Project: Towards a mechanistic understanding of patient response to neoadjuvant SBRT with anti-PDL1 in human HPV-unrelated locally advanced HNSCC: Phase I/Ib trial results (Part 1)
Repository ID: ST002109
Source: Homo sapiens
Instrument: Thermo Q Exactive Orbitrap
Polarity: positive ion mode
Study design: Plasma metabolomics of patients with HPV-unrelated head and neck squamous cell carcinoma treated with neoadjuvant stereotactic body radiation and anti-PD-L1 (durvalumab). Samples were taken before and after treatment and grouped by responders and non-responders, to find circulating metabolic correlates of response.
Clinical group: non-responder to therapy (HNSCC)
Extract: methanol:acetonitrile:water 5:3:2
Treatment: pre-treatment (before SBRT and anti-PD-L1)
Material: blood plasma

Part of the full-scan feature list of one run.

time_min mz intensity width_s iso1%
3.03 106.053 1.5e4 1 -
3.03 108.064 1.5e4 7 -
3.03 142.050 1.4e4 3 -
3.03 217.096 1.3e4 5 -
3.03 99.044 1.2e4 4 -
3.03 281.051 1.1e4 4 -
3.03 136.070 1.1e4 7 -
3.03 112.059 9.9e3 5 -
3.04 536.165 5.5e4 6 36
3.04 611.167 2.0e4 6 -
3.04 522.355 2.0e4 7 -
3.04 147.079 1.9e4 9 -
3.04 138.995 1.9e4 4 -
3.04 254.248 1.9e4 15 -
3.04 557.094 1.6e4 4 -
3.04 86.037 1.5e4 2 -
3.04 130.098 1.5e4 4 -
3.04 199.988 1.4e4 4 -
3.04 156.113 1.3e4 2 -
3.04 100.113 1.3e4 3 -
3.04 269.107 1.3e4 5 -
3.04 121.040 1.2e4 5 -
3.04 86.084 1.2e4 8 -
3.04 175.061 1.2e4 2 -
3.04 96.922 1.1e4 2 -
3.04 757.555 1.0e4 4 -
3.04 82.638 2.9e4 3 -
3.04 732.552 1.5e4 7 -
3.04 241.074 1.4e4 5 -
3.04 180.124 1.2e4 4 -
3.06 228.196 3.3e4 6 -
3.06 244.190 2.1e4 3 -
3.06 135.055 1.2e4 4 -
3.07 96.069 1.8e5 12 -
3.07 113.060 5.8e4 9 -
3.07 160.087 2.1e4 13 -
3.07 245.114 2.1e4 12 -
3.07 176.082 1.8e4 5 -
3.07 391.284 1.5e4 8 -
3.07 201.101 1.5e4 9 -
3.07 157.080 1.2e4 2 -
3.08 83.082 2.9e4 4 -
3.08 269.211 1.5e4 4 -
3.08 151.087 1.5e4 14 -
3.08 429.088 9.7e3 2 -
3.09 234.098 1.6e4 13 -
3.09 85.053 1.5e4 18 -
3.10 148.050 1.7e4 8 -
3.10 109.102 1.5e4 8 -
3.10 127.062 1.5e4 19 -
3.10 122.035 1.2e4 10 -
3.10 89.507 2.2e4 10 -
3.10 151.069 1.8e4 21 -
3.10 138.079 1.3e4 4 -
3.10 215.128 1.1e4 4 -
3.11 85.029 2.0e4 16 -
3.11 139.158 1.8e4 13 -
3.11 141.015 1.7e4 13 -
3.11 97.053 1.7e4 2 -
3.11 72.058 1.6e4 21 -
3.11 108.064 1.4e4 2 -
3.11 374.098 1.3e4 4 -
3.11 121.040 1.3e4 3 -
3.11 250.093 9.9e3 2 -
3.11 147.079 2.4e4 8 -
3.11 259.130 1.5e4 4 -
3.11 749.587 1.5e4 3 -
3.11 542.321 1.3e4 4 -
3.11 243.135 1.2e4 2 -
3.11 145.985 1.1e4 3 -
3.12 299.079 1.3e4 6 -
3.13 628.194 4.3e4 3 56
3.13 83.081 3.7e4 2 -
3.13 83.041 2.6e4 2 -
3.13 735.571 2.3e4 3 -
3.13 170.096 1.6e4 4 -
3.13 168.065 1.5e4 3 -
3.13 281.165 1.4e4 5 -
3.13 770.565 1.4e4 3 -
3.13 114.030 1.3e4 3 -
3.13 156.065 1.3e4 5 -
3.13 445.367 1.3e4 3 -
3.13 154.093 1.4e4 19 -
3.13 181.084 1.2e4 7 -
3.13 610.183 1.1e4 3 -
3.14 86.037 2.1e4 7 -
3.14 82.639 5.0e4 2 -
3.14 103.087 2.7e4 14 -
3.14 96.922 1.7e4 9 -
3.15 90.977 5.5e4 5 -
3.15 366.373 3.1e4 4 -
3.15 75.101 2.3e4 12 -
3.15 121.975 1.6e4 2 -
3.16 83.487 3.4e4 3 -
3.16 110.522 1.9e4 3 -
3.16 97.053 1.9e4 3 -
3.16 127.123 1.6e4 3 -
3.17 113.060 4.8e4 7 -
3.17 83.081 3.6e4 14 -
3.17 117.022 2.3e4 8 -
3.17 298.082 1.9e4 4 -
3.17 71.025 1.8e4 9 -
3.17 142.110 1.7e4 7 -
3.17 97.059 1.4e4 7 -
3.17 87.045 1.4e4 7 -
3.17 99.069 1.4e4 6 -
3.18 157.097 1.4e4 4 -
3.19 164.069 1.6e4 4 -
3.19 142.050 1.4e4 3 -
3.19 161.078 2.4e4 16 -
3.20 202.072 2.8e4 6 -
3.20 82.042 2.7e4 14 -
3.20 201.096 2.1e4 10 -
3.20 243.098 2.1e4 6 -
3.20 86.037 2.0e4 5 -
3.20 236.114 1.9e4 8 -
3.20 145.097 1.8e4 8 -
3.20 669.174 1.8e4 7 -
3.20 231.135 1.8e4 8 -
3.20 281.165 1.4e4 3 -
3.21 430.380 1.2e5 4 34
3.21 82.638 4.9e4 3 -
3.21 429.372 4.0e4 4 -
3.21 445.367 3.2e4 3 -
3.21 108.081 2.9e4 3 -
3.21 217.104 2.3e4 19 -
3.21 122.097 2.3e4 11 -
3.21 775.602 2.1e4 3 -
3.21 206.140 1.9e4 4 -
3.21 150.077 1.8e4 18 -
3.21 114.030 1.7e4 4 -
3.21 137.107 1.5e4 7 -
3.21 299.079 1.3e4 3 -
3.21 97.053 3.0e4 6 -
3.21 165.983 2.3e4 5 -
3.21 133.076 1.8e4 17 -
3.21 90.092 1.6e4 8 -
3.21 239.103 1.6e4 5 -
3.21 138.079 1.5e4 4 -
3.21 170.081 1.5e4 3 -
3.21 205.096 1.5e4 4 -
3.21 175.061 1.4e4 4 -
3.22 146.117 5.3e4 2 -
3.22 411.265 3.2e4 3 -
3.22 100.087 2.0e4 5 -
3.22 127.123 1.9e4 2 -
3.22 166.134 1.3e4 7 -
3.23 147.079 3.0e4 3 -
3.23 94.041 1.9e4 9 -
3.23 131.053 1.7e4 25 -
3.24 86.037 1.9e4 5 -
3.24 98.035 1.2e4 2 -
3.24 238.129 1.8e5 71 -
3.24 81.053 1.8e4 3 -
3.24 281.247 1.6e4 3 -
3.24 139.158 1.6e4 1 -
3.24 141.014 1.4e4 1 -
3.25 805.552 2.6e4 3 -
3.25 735.572 2.2e4 3 -
3.25 150.128 1.5e4 3 -
3.26 92.037 1.7e4 4 -
3.26 164.105 1.6e4 5 -
3.26 100.053 1.6e4 3 -
3.27 123.055 2.8e5 22 -
3.27 268.104 1.1e5 62 -
3.27 147.078 3.0e4 6 -
3.27 158.081 1.5e4 11 -
3.27 105.043 2.5e5 3 -
3.27 124.039 6.2e4 48 -
3.27 146.117 5.6e4 2 -
3.27 83.082 4.1e4 5 -
3.27 219.107 3.3e4 30 -
3.27 89.507 2.6e4 8 -
3.27 224.011 2.4e4 7 -
3.27 775.601 2.2e4 5 -
3.27 391.283 2.2e4 3 -
3.27 281.164 2.2e4 4 -
3.27 170.081 2.0e4 2 -
3.27 111.021 1.9e4 4 -
3.27 168.096 1.9e4 3 -
3.27 240.232 1.9e4 4 -
3.27 85.061 1.9e4 5 -
3.27 145.985 1.8e4 3 -
3.27 161.078 1.8e4 2 -
3.27 121.975 1.8e4 6 -
3.27 151.087 1.7e4 4 -
3.27 157.097 1.6e4 2 -
3.27 127.070 1.5e4 7 -
3.27 137.095 1.5e4 5 -
3.28 84.068 2.3e4 4 -
3.28 110.522 2.1e4 7 -
3.28 99.044 1.3e4 4 -
3.28 82.042 3.8e4 5 -
3.28 213.983 2.1e4 5 -
3.28 215.128 2.0e4 9 -
3.28 99.069 1.9e4 7 -
3.28 156.065 1.8e4 4 -
3.28 228.232 1.3e4 5 -
3.29 94.053 1.7e5 19 -
3.30 595.135 1.6e4 8 -
3.31 85.053 2.1e4 9 -
3.31 115.076 1.9e4 5 -
3.31 83.073 1.7e4 3 -
3.31 211.119 1.4e4 3 -
3.32 131.082 1.5e5 57 -
3.32 75.064 4.3e4 4 -
3.32 97.053 4.2e4 4 -
3.32 76.059 2.1e4 18 -
3.32 186.131 2.0e4 14 -
3.32 178.990 1.8e4 7 -
3.33 69.046 3.2e5 14 -
3.33 87.056 3.0e5 31 -
3.33 159.076 2.6e5 44 8
3.33 80.949 1.3e5 20 -
3.33 82.946 4.9e4 3 -
3.33 142.089 2.5e4 36 -
3.33 137.107 2.0e4 6 -
3.33 74.024 1.9e4 4 -
3.33 669.173 1.8e4 3 -
3.33 127.123 1.5e4 4 -
3.34 113.060 5.6e4 9 -
3.34 171.149 5.4e4 42 -
3.34 130.086 4.5e4 30 -
3.34 138.055 3.4e4 6 -
3.34 124.059 3.0e4 26 -
3.34 191.129 2.9e4 10 -
3.34 135.055 2.7e4 12 -
3.34 212.092 2.6e4 4 -
3.34 99.044 2.1e4 5 -
3.34 152.101 1.9e4 4 -
3.34 253.216 1.8e4 4 -
3.34 196.119 1.8e4 1 -
3.34 176.082 1.6e4 5 -
3.34 141.079 1.2e5 67 -
3.34 369.351 6.5e4 3 -
3.34 165.031 3.9e4 36 -
3.34 127.074 3.1e4 15 -
3.34 75.032 2.4e4 5 -
3.34 85.029 2.3e4 7 -
3.34 299.257 2.2e4 17 -
3.34 138.079 1.8e4 5 -
3.35 136.062 2.1e5 40 -
3.35 112.063 2.0e5 20 -
3.35 141.066 1.7e5 35 -
3.35 372.100 1.3e5 44 -
3.35 521.136 3.8e4 6 -
3.35 389.111 3.8e4 36 -
3.35 165.983 3.4e4 2 -
3.35 239.133 2.6e4 19 -
3.35 106.053 2.5e4 7 -
3.35 109.102 2.0e4 5 -
3.35 154.093 1.9e4 8 -
3.35 114.079 1.9e4 19 -
3.35 205.096 1.9e4 6 -
3.35 132.065 1.8e4 7 -
3.35 227.154 1.6e4 7 -
3.36 111.056 3.0e5 18 -
3.36 130.050 2.6e5 52 -
3.36 182.985 1.9e5 2 -
3.36 137.046 1.3e5 47 -
3.36 297.082 1.1e5 41 -
3.36 143.930 1.1e5 35 -
3.36 211.082 8.2e4 17 -
3.36 193.072 7.4e4 34 -
3.36 155.092 7.0e4 30 -
3.36 144.065 4.4e4 48 -
3.36 167.056 3.9e4 5 -
3.36 194.092 3.6e4 22 -
3.36 155.081 3.3e4 34 -
3.36 147.079 3.2e4 5 -
3.36 184.957 3.0e4 23 -
3.36 668.175 2.5e4 9 -
3.36 206.067 2.3e4 22 -
3.36 156.065 2.1e4 4 -
3.36 208.083 2.0e4 2 -
3.36 121.040 1.9e4 3 -
3.36 85.068 4.1e4 16 -
3.36 114.043 3.6e4 7 -
3.36 86.037 2.8e4 6 -
3.36 134.045 2.7e4 21 -
3.36 271.226 2.4e4 23 -
3.36 115.076 1.9e4 2 -
3.37 241.074 2.7e4 4 -
3.37 151.069 1.7e4 5 -
3.37 97.053 4.8e4 2 -
3.37 595.155 2.2e4 12 -
3.38 125.107 1.2e5 7 -
3.38 86.080 1.2e5 7 -
3.38 155.129 1.1e5 3 -
3.38 101.108 6.9e4 3 -
3.38 139.098 6.7e4 10 -
3.38 169.145 5.5e4 9 -
3.38 180.124 3.9e4 28 -
3.38 113.091 3.8e4 6 -
3.38 100.087 3.6e4 9 -
3.38 142.134 3.0e4 12 -
3.38 240.232 2.2e4 3 -
3.38 374.098 2.1e4 10 -
3.38 186.087 4.0e4 33 -
3.39 143.034 4.9e4 20 -
3.39 667.175 4.2e4 28 -
3.39 147.079 4.0e4 4 -
3.39 611.166 2.9e4 15 -
3.39 151.087 2.3e4 16 -
3.39 212.092 1.7e4 3 -
3.39 248.058 1.6e4 2 -
3.40 138.102 2.5e5 26 -
3.40 152.118 1.0e5 7 -
3.40 154.134 5.0e4 6 -
3.40 110.060 4.5e4 35 -
3.40 164.118 4.5e4 4 -
3.40 785.586 3.8e4 5 -
3.40 217.104 3.8e4 6 -
3.40 114.068 3.4e4 26 -
3.40 127.123 3.4e4 6 -
3.40 169.108 3.3e4 38 -
3.40 254.247 3.2e4 6 -
3.40 86.084 3.1e4 28 -
3.40 166.134 3.0e4 10 -
3.40 127.061 2.7e4 15 -
3.40 173.078 2.5e4 5 -
3.40 156.113 2.5e4 9 -
3.40 75.101 2.5e4 4 -
3.40 123.069 2.3e4 9 -
3.40 199.180 2.2e4 2 -
3.40 96.081 2.1e4 3 -
3.40 281.164 2.1e4 2 -
3.40 178.117 2.0e4 2 -
3.40 221.139 2.0e4 6 -
3.40 183.124 1.9e4 2 -
3.40 130.533 1.8e4 2 -
3.40 141.053 4.5e4 22 -
3.40 234.098 3.8e4 9 -
3.40 788.609 3.7e4 5 -
3.40 176.101 3.6e4 21 -
3.40 807.569 2.8e4 8 -
3.40 94.041 2.7e4 10 -
3.40 178.080 2.4e4 15 -
3.40 86.037 2.4e4 5 -
3.40 81.054 2.4e4 3 -
3.40 74.024 2.1e4 5 -
3.40 85.053 2.0e4 7 -
3.40 92.037 2.0e4 3 -
3.40 135.092 2.0e4 6 -
3.41 167.093 2.2e5 35 7
3.41 264.090 2.8e4 4 -
3.41 150.077 2.4e4 6 -
3.41 165.066 1.4e4 3 -
3.41 373.097 7.7e4 46 -
3.41 82.042 5.5e4 13 -
3.41 87.045 1.9e4 7 -
3.41 99.069 1.8e4 4 -
3.42 519.138 9.0e4 36 -
3.42 155.101 4.0e4 6 -
3.42 236.114 2.8e4 11 -
3.42 136.070 2.8e4 6 -
3.42 83.074 2.2e4 5 -
3.42 199.988 2.0e4 15 -
3.42 72.058 2.0e4 2 -
3.43 83.487 2.4e4 2 -
3.43 464.130 2.4e4 28 -
3.43 156.065 1.8e4 4 -
3.43 84.069 2.5e4 5 -
3.43 170.096 1.7e4 5 -
3.44 310.310 6.4e4 2 -
3.44 75.032 2.1e4 12 -
3.44 94.066 4.2e4 3 -
3.44 111.021 2.2e4 2 -
3.44 785.586 2.2e4 2 -
3.44 85.061 1.6e4 5 -
3.45 181.072 1.2e5 36 -
3.45 181.108 1.0e5 30 -
3.45 139.061 8.7e4 27 -
3.45 89.071 4.6e4 19 -
3.45 83.040 4.4e4 23 -
3.45 628.193 3.3e4 3 -
3.45 164.095 3.3e4 11 -
3.45 127.061 2.8e4 19 -
3.45 114.030 2.5e4 6 -
3.45 164.056 2.1e4 3 -
3.45 81.054 2.0e4 2 -
3.45 76.059 1.6e4 4 -
3.46 123.055 3.2e5 2 -
3.46 147.079 3.9e4 3 -
3.46 86.037 3.1e4 5 -
3.46 125.035 3.0e4 26 -
3.46 201.096 2.4e4 7 -
3.46 256.263 2.2e4 17 -
3.46 208.083 2.0e4 5 -
3.46 151.069 2.0e4 4 -
3.46 73.066 2.0e4 2 -
3.47 82.638 4.7e4 6 -
3.47 83.486 4.4e4 5 -
3.47 198.106 3.4e4 31 -
3.47 118.040 1.8e4 4 -
3.47 101.067 2.4e5 28 -
3.47 176.105 1.9e5 27 12
3.47 128.058 9.0e4 16 -
3.47 140.058 6.0e4 4 -
3.49 122.035 4.1e4 12 -
